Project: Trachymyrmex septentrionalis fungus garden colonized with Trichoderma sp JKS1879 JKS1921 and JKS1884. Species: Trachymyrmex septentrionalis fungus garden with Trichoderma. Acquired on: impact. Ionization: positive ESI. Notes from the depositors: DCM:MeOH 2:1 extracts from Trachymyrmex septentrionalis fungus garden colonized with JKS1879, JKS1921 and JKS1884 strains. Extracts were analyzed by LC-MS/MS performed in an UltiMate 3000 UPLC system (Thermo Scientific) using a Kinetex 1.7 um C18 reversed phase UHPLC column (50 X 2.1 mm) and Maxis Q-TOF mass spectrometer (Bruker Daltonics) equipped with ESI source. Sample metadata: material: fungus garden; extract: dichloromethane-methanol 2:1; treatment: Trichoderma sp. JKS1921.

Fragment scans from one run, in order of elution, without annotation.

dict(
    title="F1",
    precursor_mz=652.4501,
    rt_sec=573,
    masses=[495.265, 551.329, 439.201, 607.388, 496.264, 552.331, 649.741, 383.144, 608.389, 520.369, 519.370, 649.488, 648.724, 650.465, 440.196, 211.060, 314.276, 497.271, 650.756, 553.350, 460.296, 649.451, 592.666, 365.223, 407.227, 109.104],
    heights=[1000, 671, 477, 444, 411, 357, 178, 151, 143, 130, 127, 87, 83, 71, 71, 56, 55, 53, 52, 50, 49, 49, 45, 43, 42, 41]
)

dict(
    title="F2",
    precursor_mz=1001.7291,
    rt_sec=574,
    masses=[913.641, 1001.727, 629.370, 914.637, 413.239, 281.136, 512.305, 296.200, 300.150, 871.592, 353.158, 783.497, 293.133, 729.492, 484.272, 533.343, 389.237, 854.580, 381.252, 365.234, 699.452, 575.361, 405.224, 393.186, 253.070, 725.429, 433.261, 711.486],
    heights=[1000, 580, 550, 398, 361, 314, 297, 280, 268, 252, 232, 225, 219, 214, 213, 207, 206, 206, 199, 197, 192, 178, 172, 172, 171, 170, 169, 166]
)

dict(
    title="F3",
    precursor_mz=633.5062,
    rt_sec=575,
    masses=[633.505, 631.490, 377.268, 319.224, 375.252, 321.240, 320.227, 313.272, 285.221, 326.366, 167.069, 314.277, 631.383, 322.227, 157.103, 571.540, 229.147, 109.094, 386.240, 199.104, 221.120, 630.374, 133.106, 228.169, 209.138, 184.148, 121.109, 243.218],
    heights=[1000, 749, 314, 296, 232, 183, 79, 69, 62, 57, 51, 51, 49, 47, 47, 47, 46, 44, 43, 41, 41, 41, 40, 40, 39, 38, 38, 38]
)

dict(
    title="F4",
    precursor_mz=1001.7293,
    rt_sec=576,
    masses=[1001.734, 913.639, 512.311, 871.592, 629.372, 717.463, 413.240, 914.641, 783.506, 759.506, 557.344, 605.363, 405.220, 300.155, 688.488, 503.261, 687.478, 421.253, 181.048, 719.473, 319.218, 335.224, 364.149, 701.457, 872.604, 305.136, 565.333, 741.512],
    heights=[1000, 624, 569, 434, 425, 417, 388, 367, 354, 351, 340, 333, 290, 288, 280, 267, 259, 228, 222, 214, 208, 198, 198, 194, 190, 189, 189, 189]
)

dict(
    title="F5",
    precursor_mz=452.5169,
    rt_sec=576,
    masses=[452.519, 300.325, 301.334, 284.328, 282.312, 356.380, 132.149, 200.242, 338.379, 310.350, 336.372, 152.140, 215.176, 350.348, 285.332, 195.174, 201.240, 301.306, 450.458],
    heights=[1000, 156, 42, 35, 33, 21, 19, 18, 18, 17, 16, 16, 15, 13, 13, 13, 13, 13, 13]
)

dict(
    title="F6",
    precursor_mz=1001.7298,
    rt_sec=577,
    masses=[913.641, 741.458, 1001.721, 783.499, 871.588, 914.641, 629.365, 742.457, 759.499, 784.502, 688.485, 413.239, 512.302, 853.579, 687.474, 405.218, 723.438, 873.603, 653.357, 589.338, 711.403, 381.252, 296.194, 743.472, 560.366, 641.361, 725.430, 872.602],
    heights=[1000, 992, 949, 769, 658, 646, 635, 615, 530, 470, 453, 383, 383, 375, 365, 349, 348, 348, 345, 334, 309, 297, 295, 268, 267, 267, 267, 267]
)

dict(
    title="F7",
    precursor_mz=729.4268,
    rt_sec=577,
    masses=[497.277, 498.284, 233.155, 184.077, 201.128, 499.278, 441.220, 442.226],
    heights=[1000, 276, 139, 125, 109, 68, 65, 45]
)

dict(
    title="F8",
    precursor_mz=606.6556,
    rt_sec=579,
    masses=[606.655, 296.332, 323.333, 352.392, 267.266, 604.669, 356.388, 268.270, 298.303, 326.375, 284.327, 109.111, 270.318, 281.180, 353.246, 422.461, 99.085, 313.251, 272.297, 590.675, 494.524, 604.395, 136.076, 340.399, 531.360, 435.263, 235.145, 491.359],
    heights=[1000, 101, 72, 71, 70, 57, 54, 40, 35, 33, 31, 28, 28, 27, 27, 26, 25, 25, 24, 24, 23, 23, 21, 21, 20, 20, 19, 19]
)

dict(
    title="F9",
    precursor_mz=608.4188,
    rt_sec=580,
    masses=[608.416, 606.654],
    heights=[1000, 296]
)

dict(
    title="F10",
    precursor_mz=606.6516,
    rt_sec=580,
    masses=[606.657, 296.333, 267.267, 352.390, 323.331, 340.399, 590.659, 284.330, 604.632, 604.693, 356.383, 285.336, 187.129, 99.125, 300.333, 161.132, 542.703, 137.133, 329.245, 310.351, 373.252, 603.528, 174.093, 324.323, 511.529, 530.438, 133.975, 211.087],
    heights=[1000, 145, 109, 92, 81, 68, 35, 30, 30, 29, 24, 23, 22, 20, 20, 19, 19, 17, 17, 17, 17, 16, 16, 16, 16, 16, 15, 15]
)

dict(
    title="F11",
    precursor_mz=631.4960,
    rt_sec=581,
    masses=[474.312, 530.375, 586.439, 475.315, 418.250, 531.380, 587.440, 419.253, 362.189, 476.324],
    heights=[1000, 604, 291, 266, 253, 211, 119, 82, 70, 44]
)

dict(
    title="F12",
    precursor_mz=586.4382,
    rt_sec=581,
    masses=[474.314, 418.248, 530.380, 475.318, 531.381, 362.190, 419.257, 418.208, 363.193, 282.158, 584.619, 583.255],
    heights=[1000, 382, 325, 282, 168, 102, 85, 60, 51, 50, 46, 43]
)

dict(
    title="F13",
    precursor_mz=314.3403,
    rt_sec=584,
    masses=[282.314, 226.256, 118.128, 283.319, 284.320, 175.171, 268.302, 172.193, 184.207, 212.238, 228.263, 114.134, 170.194],
    heights=[1000, 394, 189, 110, 94, 80, 74, 64, 61, 60, 58, 55, 55]
)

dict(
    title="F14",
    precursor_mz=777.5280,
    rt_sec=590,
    masses=[433.304, 492.319, 506.329, 434.308, 661.458, 606.428, 505.323, 493.329, 777.523, 662.447, 533.343, 605.422, 524.308, 195.099, 161.107, 576.413, 184.074, 275.201, 385.192, 690.442, 420.307, 575.400, 542.328, 631.429, 379.321, 587.413, 173.126, 577.391],
    heights=[1000, 384, 183, 181, 173, 153, 151, 147, 138, 120, 109, 99, 94, 88, 86, 81, 78, 78, 75, 71, 69, 67, 61, 61, 58, 58, 58, 56]
)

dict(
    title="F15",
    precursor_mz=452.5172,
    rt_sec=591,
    masses=[452.517, 300.327, 282.315, 256.303, 283.314, 338.375, 356.394, 284.308, 187.036, 340.395, 435.430, 408.410, 200.244, 321.945, 235.128, 324.332, 144.175, 285.335],
    heights=[1000, 118, 52, 38, 33, 33, 30, 25, 24, 20, 20, 19, 18, 17, 17, 16, 15, 15]
)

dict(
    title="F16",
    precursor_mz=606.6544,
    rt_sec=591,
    masses=[606.653, 195.101, 177.095, 296.329, 267.267, 237.116, 323.327, 604.670, 284.331, 352.397, 340.390, 517.450, 310.337, 479.269, 201.091, 590.653, 191.106, 219.105, 324.333, 300.324, 159.082, 238.116, 109.110, 123.047, 193.111, 604.398, 219.137, 310.295],
    heights=[1000, 183, 141, 115, 108, 108, 98, 76, 69, 64, 48, 43, 43, 42, 41, 41, 39, 39, 37, 37, 35, 32, 28, 28, 24, 24, 24, 24]
)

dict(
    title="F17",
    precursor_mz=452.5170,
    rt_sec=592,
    masses=[452.516, 300.325, 200.241, 284.334, 212.231, 261.164, 145.102, 142.085, 226.886, 301.337, 340.402, 325.358, 229.269, 352.396, 282.315, 307.184, 328.383, 365.225, 134.020, 283.310],
    heights=[1000, 122, 60, 45, 22, 21, 19, 18, 18, 17, 17, 17, 16, 16, 15, 15, 15, 15, 15, 15]
)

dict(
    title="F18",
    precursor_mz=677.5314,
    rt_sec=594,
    masses=[547.396, 548.395, 356.387, 677.522, 207.103, 508.385, 263.128, 393.264, 357.389, 173.118, 97.108, 535.393, 211.059, 135.084, 523.291, 511.241, 383.247, 519.405, 492.887, 507.359, 549.410, 281.182, 235.166, 264.139, 379.306, 183.180, 419.279, 223.097],
    heights=[1000, 325, 233, 119, 105, 77, 73, 69, 67, 64, 59, 59, 55, 54, 54, 52, 48, 48, 48, 48, 47, 46, 46, 46, 46, 45, 45, 44]
)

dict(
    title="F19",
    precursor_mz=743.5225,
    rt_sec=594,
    masses=[433.306, 655.431, 431.289, 335.216, 656.440, 657.454, 434.312, 247.130, 432.293, 743.522, 377.319, 505.329, 490.303, 492.316, 336.223, 503.312, 317.205, 725.516, 658.460, 727.516, 449.298, 701.435, 617.437, 491.307, 497.283, 625.419, 627.456, 726.511],
    heights=[1000, 544, 414, 402, 317, 287, 242, 228, 175, 172, 129, 96, 96, 96, 91, 86, 83, 70, 67, 64, 64, 56, 56, 54, 50, 49, 48, 47]
)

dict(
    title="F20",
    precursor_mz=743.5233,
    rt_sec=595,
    masses=[433.305, 431.291, 655.435, 335.218, 432.293, 497.275, 490.305, 503.308, 377.322, 656.433, 247.129, 614.429, 743.520, 317.210, 657.453, 434.313, 251.181, 616.444, 505.327, 492.322, 336.220, 378.318, 603.413, 159.116, 617.423, 498.281, 725.511, 504.314],
    heights=[1000, 939, 614, 477, 359, 320, 288, 277, 276, 240, 228, 216, 211, 202, 193, 182, 180, 171, 166, 141, 140, 139, 135, 132, 128, 126, 124, 124]
)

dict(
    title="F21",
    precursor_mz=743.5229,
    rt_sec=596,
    masses=[614.431, 503.312, 431.292, 433.308, 615.432, 377.319, 335.216, 743.527, 497.282, 432.291, 490.311, 505.334, 616.447, 376.309, 617.443, 655.442, 317.207, 504.313, 492.323, 247.134, 434.312, 498.291, 560.380, 159.118, 251.175, 517.324, 613.427, 725.512],
    heights=[1000, 805, 750, 710, 567, 485, 391, 381, 325, 321, 271, 264, 246, 243, 230, 213, 209, 204, 199, 193, 191, 175, 169, 142, 139, 137, 135, 129]
)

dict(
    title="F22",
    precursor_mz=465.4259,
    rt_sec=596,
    masses=[465.426, 356.390, 338.375, 340.392, 282.317, 356.345, 282.295, 207.137, 295.290, 209.079, 249.124, 284.320, 179.184, 375.229],
    heights=[1000, 176, 153, 102, 67, 36, 36, 35, 33, 30, 30, 30, 28, 25]
)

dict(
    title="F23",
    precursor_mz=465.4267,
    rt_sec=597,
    masses=[465.428, 356.385, 338.377, 340.393, 98.101, 357.394, 324.359, 156.079, 212.233, 286.099, 147.041, 338.333, 183.174, 349.216, 382.402, 340.354, 333.240, 195.138, 214.251],
    heights=[1000, 125, 113, 87, 35, 28, 26, 24, 24, 24, 23, 22, 21, 19, 19, 18, 18, 17, 17]
)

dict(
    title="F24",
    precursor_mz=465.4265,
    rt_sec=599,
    masses=[465.427, 338.379, 356.384, 340.397, 109.106, 291.125, 184.144, 429.289, 463.400, 399.023, 190.131, 240.264, 412.484, 230.240],
    heights=[1000, 395, 214, 143, 38, 33, 32, 31, 31, 29, 29, 27, 27, 26]
)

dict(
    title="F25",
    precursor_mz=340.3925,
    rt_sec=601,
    masses=[340.391, 338.374, 247.149, 165.129, 173.080, 195.116],
    heights=[1000, 91, 58, 50, 47, 45]
)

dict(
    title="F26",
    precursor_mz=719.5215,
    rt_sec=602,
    masses=[433.307, 617.419, 434.311, 618.420, 719.522, 207.101, 492.313, 435.315, 619.429, 505.320, 492.352, 449.261, 575.410, 157.107, 177.133, 433.230, 309.209, 378.329, 599.412, 113.138, 307.164, 449.300, 385.198, 451.287, 717.555, 407.271, 152.072, 701.521],
    heights=[1000, 757, 373, 330, 326, 165, 163, 137, 101, 91, 86, 84, 76, 74, 64, 56, 54, 54, 54, 53, 53, 52, 51, 51, 51, 50, 48, 48]
)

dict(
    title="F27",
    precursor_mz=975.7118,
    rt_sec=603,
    masses=[975.716, 815.599, 816.612, 685.468, 477.353, 377.266, 661.478, 389.239, 501.355, 461.359, 846.590, 829.621, 845.580, 643.445, 643.489, 305.148, 725.495, 813.631, 686.461, 813.583, 574.404, 888.625, 726.495, 533.373, 405.229, 675.482, 240.063, 587.391],
    heights=[1000, 390, 336, 307, 274, 236, 228, 211, 210, 196, 187, 165, 165, 161, 158, 152, 148, 147, 146, 140, 136, 134, 131, 130, 129, 124, 122, 121]
)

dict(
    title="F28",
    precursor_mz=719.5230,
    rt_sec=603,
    masses=[433.305, 617.419, 618.425, 434.315, 719.529, 435.311, 619.409, 492.310, 491.273, 221.148, 105.080, 434.252, 310.198, 145.107, 261.109, 205.162, 701.541, 339.297, 275.174, 291.190, 173.116, 186.136, 199.111, 269.175, 295.275, 506.335, 121.103, 281.060],
    heights=[1000, 824, 281, 236, 189, 141, 91, 77, 64, 62, 59, 58, 54, 52, 52, 51, 51, 50, 49, 49, 48, 47, 47, 47, 47, 47, 45, 44]
)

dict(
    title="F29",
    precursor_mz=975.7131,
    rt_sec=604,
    masses=[975.719, 685.461, 815.600, 845.573, 725.495, 673.458, 501.354, 816.603, 811.584, 561.377, 699.483, 813.599, 491.333, 661.469, 686.475, 795.586, 701.488, 801.605, 829.623, 573.389, 687.482, 644.469, 797.580, 645.469, 812.613, 367.282, 515.375, 814.625],
    heights=[1000, 547, 432, 323, 291, 286, 268, 268, 241, 240, 228, 208, 191, 185, 171, 167, 142, 140, 139, 138, 137, 136, 130, 128, 126, 125, 124, 117]
)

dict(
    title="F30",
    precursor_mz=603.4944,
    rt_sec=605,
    masses=[603.491, 601.480, 267.267, 459.351, 601.410, 349.193, 323.333, 298.312, 324.365],
    heights=[1000, 980, 122, 82, 71, 62, 54, 43, 43]
)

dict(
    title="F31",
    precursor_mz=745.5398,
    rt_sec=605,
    masses=[433.307, 657.447, 434.308, 335.216, 658.459, 247.130, 492.317, 727.533, 659.441, 605.418, 605.562],
    heights=[1000, 445, 397, 209, 161, 99, 84, 63, 48, 48, 46]
)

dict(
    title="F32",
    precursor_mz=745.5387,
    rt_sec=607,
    masses=[433.306, 657.448, 434.309, 658.453, 335.218, 492.320, 745.538, 505.328, 247.131, 435.311, 727.530, 659.454],
    heights=[1000, 388, 315, 161, 121, 99, 71, 54, 51, 49, 47, 45]
)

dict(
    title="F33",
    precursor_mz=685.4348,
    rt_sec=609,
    masses=[685.435],
    heights=[1000]
)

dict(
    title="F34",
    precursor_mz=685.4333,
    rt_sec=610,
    masses=[685.433],
    heights=[1000]
)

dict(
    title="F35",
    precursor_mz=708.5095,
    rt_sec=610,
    masses=[551.326, 495.263, 607.389, 663.451, 608.392, 552.329, 496.266, 664.455, 439.202, 553.331, 609.395, 497.270, 665.460, 440.206],
    heights=[1000, 958, 860, 476, 371, 348, 273, 216, 181, 70, 64, 53, 43, 43]
)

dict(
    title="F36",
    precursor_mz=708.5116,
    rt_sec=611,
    masses=[495.265, 551.327, 607.388, 663.453, 552.330, 496.269, 608.394, 664.452, 439.203, 609.396, 553.334, 440.204, 497.271, 665.453],
    heights=[1000, 918, 863, 418, 377, 341, 271, 177, 172, 85, 70, 64, 56, 56]
)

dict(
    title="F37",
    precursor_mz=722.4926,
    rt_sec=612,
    masses=[685.435, 551.327, 495.264, 607.392, 552.330, 663.457, 496.272, 608.393, 664.460, 439.200, 686.435, 609.400],
    heights=[1000, 599, 539, 397, 225, 186, 135, 125, 111, 79, 61, 42]
)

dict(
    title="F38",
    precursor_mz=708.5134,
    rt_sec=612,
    masses=[551.329, 495.266, 607.392, 663.454, 552.333, 496.268, 608.396, 664.458, 439.202, 609.396, 553.333, 497.273, 665.462, 440.206],
    heights=[1000, 955, 724, 470, 327, 319, 316, 211, 205, 76, 66, 60, 51, 50]
)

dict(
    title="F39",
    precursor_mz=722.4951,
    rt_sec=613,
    masses=[685.436, 495.267, 551.330, 607.393, 552.332, 608.395, 663.455, 496.269, 439.204, 664.455, 686.440],
    heights=[1000, 382, 355, 228, 121, 116, 103, 83, 73, 64, 56]
)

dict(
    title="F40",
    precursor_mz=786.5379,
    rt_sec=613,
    masses=[124.091, 551.327, 125.089, 495.267, 663.459, 607.391, 184.075, 123.097, 496.267, 664.452, 608.393, 552.327],
    heights=[1000, 184, 164, 141, 125, 118, 99, 75, 57, 56, 54, 53]
)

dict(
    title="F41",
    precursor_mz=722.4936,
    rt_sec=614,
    masses=[685.434, 495.264, 551.325, 607.391, 663.454, 552.330, 686.431, 496.268, 608.392, 439.200],
    heights=[1000, 254, 240, 170, 83, 80, 78, 76, 70, 54]
)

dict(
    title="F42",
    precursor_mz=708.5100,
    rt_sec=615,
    masses=[495.263, 551.327, 607.389, 663.452, 552.331, 496.267, 608.393, 439.201, 664.458, 609.397, 553.333, 440.206, 497.269],
    heights=[1000, 990, 726, 389, 320, 315, 286, 202, 164, 65, 61, 58, 51]
)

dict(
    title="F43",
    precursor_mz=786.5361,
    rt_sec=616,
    masses=[124.090, 184.075, 551.324, 125.090, 495.273, 607.396, 123.094, 608.399],
    heights=[1000, 222, 138, 108, 106, 99, 45, 43]
)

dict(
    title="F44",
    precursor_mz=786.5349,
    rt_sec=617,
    masses=[124.091, 184.076, 607.399, 495.266, 551.330, 552.326, 663.451, 125.090, 123.094, 608.383, 185.077, 664.475],
    heights=[1000, 499, 175, 158, 138, 102, 88, 76, 70, 69, 46, 42]
)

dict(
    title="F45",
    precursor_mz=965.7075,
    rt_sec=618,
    masses=[725.486, 837.586, 708.494, 749.492, 726.504, 838.594, 750.491, 685.465, 877.616, 965.697, 525.352, 669.468, 709.496, 445.250, 653.480, 707.483, 597.371, 819.572, 335.221, 653.436, 503.373, 526.356, 668.463, 612.392, 727.493, 697.471, 839.598, 545.335],
    heights=[1000, 946, 800, 509, 503, 492, 485, 448, 422, 365, 342, 315, 286, 261, 260, 260, 233, 229, 225, 207, 189, 184, 184, 183, 181, 177, 170, 163]
)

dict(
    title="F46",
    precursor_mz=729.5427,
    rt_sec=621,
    masses=[685.435, 433.307, 686.438, 729.536, 434.307, 687.436, 727.521, 435.316, 319.223],
    heights=[1000, 696, 692, 316, 233, 174, 52, 42, 42]
)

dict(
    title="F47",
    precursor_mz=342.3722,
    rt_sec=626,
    masses=[254.284, 272.296, 340.390, 342.374, 255.286, 273.296, 310.347, 282.307, 268.299, 256.313, 298.352, 198.227, 184.213, 226.254],
    heights=[1000, 467, 410, 166, 129, 125, 122, 66, 53, 52, 49, 47, 44, 43]
)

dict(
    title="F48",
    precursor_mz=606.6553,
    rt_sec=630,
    masses=[606.653, 352.396, 296.330, 267.268, 340.385, 604.655, 282.311, 323.331, 590.658, 298.302, 338.370, 328.363, 370.365, 326.383, 253.246, 357.399, 180.067, 270.316, 337.282, 286.308],
    heights=[1000, 117, 62, 59, 51, 45, 40, 40, 37, 28, 28, 26, 23, 23, 22, 22, 21, 18, 18, 18]
)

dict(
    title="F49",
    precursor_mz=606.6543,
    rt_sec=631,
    masses=[606.655, 328.358, 296.327, 267.267, 352.388, 323.329, 340.401, 324.360, 301.328, 604.675, 604.629, 326.385, 284.333, 185.170, 352.337, 145.107, 590.619, 270.283, 312.370, 591.669, 160.172, 225.220],
    heights=[1000, 64, 46, 46, 45, 39, 39, 38, 35, 35, 34, 34, 30, 30, 27, 23, 22, 22, 20, 20, 19, 19]
)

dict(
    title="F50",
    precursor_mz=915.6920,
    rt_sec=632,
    masses=[827.606, 591.264, 461.359, 828.612, 181.050, 377.269, 915.686, 683.484, 335.218, 677.299, 533.381, 240.062, 265.139, 701.491, 549.379, 684.483, 449.291, 353.154, 702.493, 195.063, 592.268, 253.071, 589.418, 391.280, 629.465, 715.521, 447.346, 209.083],
    heights=[1000, 854, 637, 501, 486, 399, 370, 363, 315, 306, 298, 285, 285, 280, 277, 251, 241, 237, 230, 225, 217, 212, 206, 191, 191, 191, 183, 181]
)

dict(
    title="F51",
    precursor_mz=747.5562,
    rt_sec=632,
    masses=[433.308, 747.558, 492.320, 434.315, 505.330, 493.326, 533.357, 617.411, 337.230, 389.243, 534.365, 435.318, 307.172, 506.338, 367.191, 378.329, 606.434, 605.414, 334.209, 618.419],
    heights=[1000, 428, 335, 301, 217, 102, 82, 74, 68, 62, 59, 57, 55, 51, 48, 48, 44, 43, 41, 41]
)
